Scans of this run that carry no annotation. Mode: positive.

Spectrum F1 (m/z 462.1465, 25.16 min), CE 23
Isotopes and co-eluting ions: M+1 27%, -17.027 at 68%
strong (> 25 %):
75.7691 85.7843 301.8173 367.0576 414.1667

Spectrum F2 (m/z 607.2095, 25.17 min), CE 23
strong (> 25 %):
64.9773 74.0085 88.0551 94.0311 107.1184 109.9966 198.0840 210.8626 250.2400 363.0403 435.0795 586.4291

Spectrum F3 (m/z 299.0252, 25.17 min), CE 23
strong (> 25 %):
73.0448 128.9939 244.1148

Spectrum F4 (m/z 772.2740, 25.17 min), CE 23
strong (> 25 %):
93.9871 107.1241 210.7573 216.9509 252.9978 648.1689

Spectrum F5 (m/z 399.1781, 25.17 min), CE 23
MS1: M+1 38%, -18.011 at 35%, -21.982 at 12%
strong (> 25 %):
399.1776
weak (≤ 5 %):
55.9034 184.2160 331.6833 342.8231 356.3466

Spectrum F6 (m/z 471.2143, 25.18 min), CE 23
strong (> 25 %):
78.0345 108.1070 198.9140 272.8679 321.2154 347.7412 471.2150

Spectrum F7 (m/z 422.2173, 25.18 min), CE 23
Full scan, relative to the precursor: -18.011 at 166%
strong (> 25 %):
115.8487 135.9097 185.0767 254.1284 272.1361 325.8169

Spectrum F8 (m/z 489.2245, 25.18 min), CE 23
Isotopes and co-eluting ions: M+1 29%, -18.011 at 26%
strong (> 25 %):
489.2256
medium (5–25 %):
102.1145 332.0290 375.0744

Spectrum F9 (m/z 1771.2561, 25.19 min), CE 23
strong (> 25 %):
177.9770 214.8165 294.0754 299.1618 338.5685 425.1452 483.0749 637.4924 718.6695 918.9575

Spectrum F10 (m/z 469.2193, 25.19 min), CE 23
strong (> 25 %):
469.2196
medium (5–25 %):
60.0019 60.0877 61.0522

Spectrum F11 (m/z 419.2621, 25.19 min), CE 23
strong (> 25 %):
99.9656 240.2761 335.2995 345.0706 372.1626

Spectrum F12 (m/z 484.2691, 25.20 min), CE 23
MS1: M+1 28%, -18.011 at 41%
strong (> 25 %):
104.9577 111.9657 119.9472 121.9766 159.9806 179.1770 189.1477 216.7478 484.2754

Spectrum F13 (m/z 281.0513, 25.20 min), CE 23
strong (> 25 %):
65.0901 160.0037 179.1660 196.1783 281.0510

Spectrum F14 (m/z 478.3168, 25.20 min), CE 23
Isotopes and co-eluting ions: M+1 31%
strong (> 25 %):
93.9336 156.9152 220.9556 245.0090 289.9266 428.1490

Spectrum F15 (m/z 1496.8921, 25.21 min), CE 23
strong (> 25 %):
227.8650 286.7919 313.3249 322.2822 410.4106 829.6601 1216.0135

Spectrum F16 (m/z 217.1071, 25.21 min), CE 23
strong (> 25 %):
68.9174 135.0582 217.1071

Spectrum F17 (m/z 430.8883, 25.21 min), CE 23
strong (> 25 %):
99.0333 137.9719 148.8216 250.7659 308.2074 361.0259

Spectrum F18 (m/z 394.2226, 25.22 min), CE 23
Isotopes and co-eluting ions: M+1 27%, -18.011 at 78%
strong (> 25 %):
58.9308 69.0633 77.9207 311.2599 318.7925 363.7912

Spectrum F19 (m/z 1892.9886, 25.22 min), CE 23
strong (> 25 %):
153.9237 199.2157 199.3631 209.5471 282.6143 434.0590 569.2188 588.5270 727.5786 868.0877

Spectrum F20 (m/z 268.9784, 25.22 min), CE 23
strong (> 25 %):
56.0753 57.9171 90.9217 113.8887 129.9577 188.1289 211.0464 226.0609

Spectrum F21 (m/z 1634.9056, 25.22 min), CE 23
strong (> 25 %):
210.6088 228.7934 432.2051 454.7941 1447.1049

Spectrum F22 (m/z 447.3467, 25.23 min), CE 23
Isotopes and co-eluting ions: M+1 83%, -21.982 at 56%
strong (> 25 %):
76.9979 118.9279 192.9958 389.9390

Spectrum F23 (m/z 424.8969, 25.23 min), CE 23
strong (> 25 %):
73.8880 164.0711 242.0567 390.0917

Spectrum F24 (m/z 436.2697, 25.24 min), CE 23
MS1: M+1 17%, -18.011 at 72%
strong (> 25 %):
65.0354 68.0515 71.0115 77.0346 79.0699 114.0399 117.0062 132.8213 170.0806 279.6950 426.7217

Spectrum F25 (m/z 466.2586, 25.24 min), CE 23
strong (> 25 %):
141.9476 162.0253 190.1858 207.0703 217.8615 242.2958

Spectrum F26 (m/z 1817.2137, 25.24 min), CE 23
strong (> 25 %):
154.0307 254.8870 256.9718 280.9662 787.9124 985.8896 1754.9124 1776.9156

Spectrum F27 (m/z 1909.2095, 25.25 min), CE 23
strong (> 25 %):
181.4757 186.4410 1014.3504

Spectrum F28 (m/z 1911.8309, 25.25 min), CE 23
strong (> 25 %):
151.9289 180.3583 207.9895 208.4244 228.9425 251.7952 743.6136

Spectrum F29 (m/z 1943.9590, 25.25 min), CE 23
strong (> 25 %):
164.9895 232.9094 355.1973 419.1355 532.0848 762.3675 916.2851 917.0026 1009.6284 1028.9114 1401.4226 1844.9261

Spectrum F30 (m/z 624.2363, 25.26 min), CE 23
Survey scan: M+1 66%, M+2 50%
strong (> 25 %):
214.8235 221.0843 309.2433 596.8895

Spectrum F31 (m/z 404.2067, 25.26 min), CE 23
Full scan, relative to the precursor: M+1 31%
strong (> 25 %):
161.8323 213.9398 392.0888 401.3088

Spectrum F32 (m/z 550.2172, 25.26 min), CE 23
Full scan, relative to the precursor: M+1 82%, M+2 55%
strong (> 25 %):
69.9724 105.0412 194.0416 203.2240 531.9298

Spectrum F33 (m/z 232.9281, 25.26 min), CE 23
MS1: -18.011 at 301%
strong (> 25 %):
60.0450 80.0363 80.9393 88.9780 127.1195 171.1635

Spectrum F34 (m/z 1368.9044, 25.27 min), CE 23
strong (> 25 %):
315.2814 318.3896 391.1767 431.1070 436.2897 555.9211 558.6010 961.4866

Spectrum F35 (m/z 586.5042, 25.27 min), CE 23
strong (> 25 %):
73.8839 172.8395 183.2147 185.1517 207.0490 292.2153

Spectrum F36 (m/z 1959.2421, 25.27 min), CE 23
strong (> 25 %):
162.6512 201.0712 219.2826 239.4403 249.6439 282.0075 343.8765 442.0950 489.3432 585.6276 619.6763 688.7628 896.6060 1436.3530 1512.1813 1596.3821 1612.4083

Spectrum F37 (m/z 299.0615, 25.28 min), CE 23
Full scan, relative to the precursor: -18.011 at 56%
strong (> 25 %):
81.9587 92.0660 108.8768 166.0897 192.8524 210.1622 220.0399

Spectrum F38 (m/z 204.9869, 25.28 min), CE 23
strong (> 25 %):
204.9867
medium (5–25 %):
64.9843 71.0157 200.2212

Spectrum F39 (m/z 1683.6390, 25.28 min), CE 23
strong (> 25 %):
169.0638 249.9114 339.6440 340.2337 1642.4948

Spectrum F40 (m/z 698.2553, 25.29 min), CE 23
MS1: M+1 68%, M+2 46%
strong (> 25 %):
104.0704 116.9828 221.0842 225.0442 239.0955 260.9739 295.1033 313.1145 369.1217 489.2224

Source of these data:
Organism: Homo sapiens
Instrument: Thermo Orbitrap Exploris 240
Preparation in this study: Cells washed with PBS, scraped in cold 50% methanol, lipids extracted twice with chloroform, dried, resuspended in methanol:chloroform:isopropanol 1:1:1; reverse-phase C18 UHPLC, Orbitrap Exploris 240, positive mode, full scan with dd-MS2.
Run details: strain: HFF-hTERT fibroblasts; time: 24 hours post infection; treatment: mock infection; material: cultured fibroblast cells; chromatography: Reversed phase; Phenomenex Kinetex C18 (100 x 2.1mm,2.6um)
Study: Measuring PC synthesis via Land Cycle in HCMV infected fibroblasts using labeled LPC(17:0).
